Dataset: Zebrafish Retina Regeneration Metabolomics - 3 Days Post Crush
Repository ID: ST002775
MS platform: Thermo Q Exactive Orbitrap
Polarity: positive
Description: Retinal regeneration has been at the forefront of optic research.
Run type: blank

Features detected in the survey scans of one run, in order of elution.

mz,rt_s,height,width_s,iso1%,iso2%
228.007,747,3.1e4,39,-,-
87.056,747,2.7e4,7,-,-
170.985,747,2.6e4,6,-,-
106.086,748,3.4e4,61,-,-
174.084,748,2.8e4,14,-,-
224.149,748,2.5e4,34,-,-
371.315,748,2.4e4,8,-,-
276.896,749,3.0e4,7,-,-
250.201,749,3.0e4,48,-,-
177.127,749,2.6e4,14,-,-
99.044,749,2.5e4,20,-,-
196.154,749,2.4e4,9,-,-
187.096,749,2.3e4,5,-,-
226.954,749,2.2e4,8,-,-
97.969,750,4.5e4,151,-,-
537.164,750,2.5e4,8,-,-
165.127,751,2.7e4,37,-,-
214.188,751,2.4e4,8,-,-
202.016,751,2.2e4,12,-,-
144.102,752,3.5e4,136,-,-
291.252,752,3.2e4,13,-,-
137.096,752,3.1e4,34,-,-
251.200,752,3.0e4,37,-,-
112.956,752,2.9e4,20,-,-
358.200,752,2.8e4,58,-,-
225.196,752,2.5e4,7,-,-
129.054,753,2.7e4,36,-,-
200.164,754,2.6e4,62,-,-
81.045,754,2.4e4,25,-,-
142.991,754,2.3e4,8,-,-
371.315,755,2.1e4,6,-,-
103.095,757,4.1e4,343,-,-
221.138,757,3.5e4,161,-,-
89.507,757,2.9e4,8,-,-
98.072,757,2.7e4,16,-,-
185.117,758,5.4e4,15,-,-
127.075,758,5.4e4,61,-,-
129.959,758,4.0e4,173,-,-
174.112,758,2.5e4,20,-,-
199.096,759,3.2e4,14,-,-
277.933,759,3.2e4,108,-,-
271.226,759,2.5e4,8,-,-
135.099,760,3.8e4,219,-,-
160.964,760,3.6e4,108,-,-
254.183,760,2.9e4,21,-,-
206.995,760,2.4e4,14,-,-
130.123,761,3.1e4,118,-,-
468.389,761,2.8e4,14,-,-
176.126,762,3.4e4,38,-,-
108.045,762,3.1e4,19,-,-
160.972,762,2.8e4,15,-,-
282.279,762,2.5e4,5,-,-
221.074,762,2.2e4,12,-,-
100.932,763,3.9e4,133,-,-
171.993,763,3.1e4,72,-,-
308.279,764,3.4e4,134,-,-
237.225,765,3.4e4,42,-,-
129.987,765,2.6e4,10,-,-
269.247,766,3.1e4,23,-,-
121.028,766,2.8e4,20,-,-
236.172,766,2.7e4,27,-,-
162.058,767,3.2e4,23,-,-
272.185,767,2.7e4,15,-,-
570.457,767,2.7e4,8,-,-
196.154,767,2.5e4,10,-,-
213.148,769,4.0e4,59,-,-
201.123,769,3.2e4,81,-,-
426.323,769,3.2e4,18,-,-
172.112,769,2.5e4,9,-,-
205.158,769,2.4e4,10,-,-
97.076,769,2.3e4,13,-,-
199.096,771,3.6e4,18,-,-
276.195,771,2.9e4,59,-,-
116.096,773,2.9e4,20,-,-
159.101,773,2.5e4,13,-,-
210.133,774,4.0e4,163,-,-
152.016,774,3.2e4,49,-,-
202.973,774,3.0e4,9,-,-
215.125,774,2.9e4,6,-,-
225.196,774,2.9e4,8,-,-
361.365,774,2.7e4,12,-,-
196.169,774,2.5e4,7,-,-
217.112,775,3.2e4,40,-,-
217.158,775,2.6e4,5,-,-
291.252,775,2.5e4,15,-,-
246.906,776,2.8e4,20,-,-
226.954,776,2.7e4,18,-,-
208.169,776,2.4e4,16,-,-
196.154,777,3.0e4,10,-,-
320.287,777,2.7e4,12,-,-
99.044,777,2.6e4,9,-,-
185.117,779,6.6e4,8,-,-
135.104,779,3.5e4,17,-,-
244.190,779,3.2e4,47,-,-
327.077,779,2.6e4,8,-,-
149.096,780,2.7e4,24,-,-
115.131,780,2.6e4,16,-,-
305.899,780,2.5e4,8,-,-
183.174,781,2.6e4,8,-,-
537.164,781,2.3e4,7,-,-
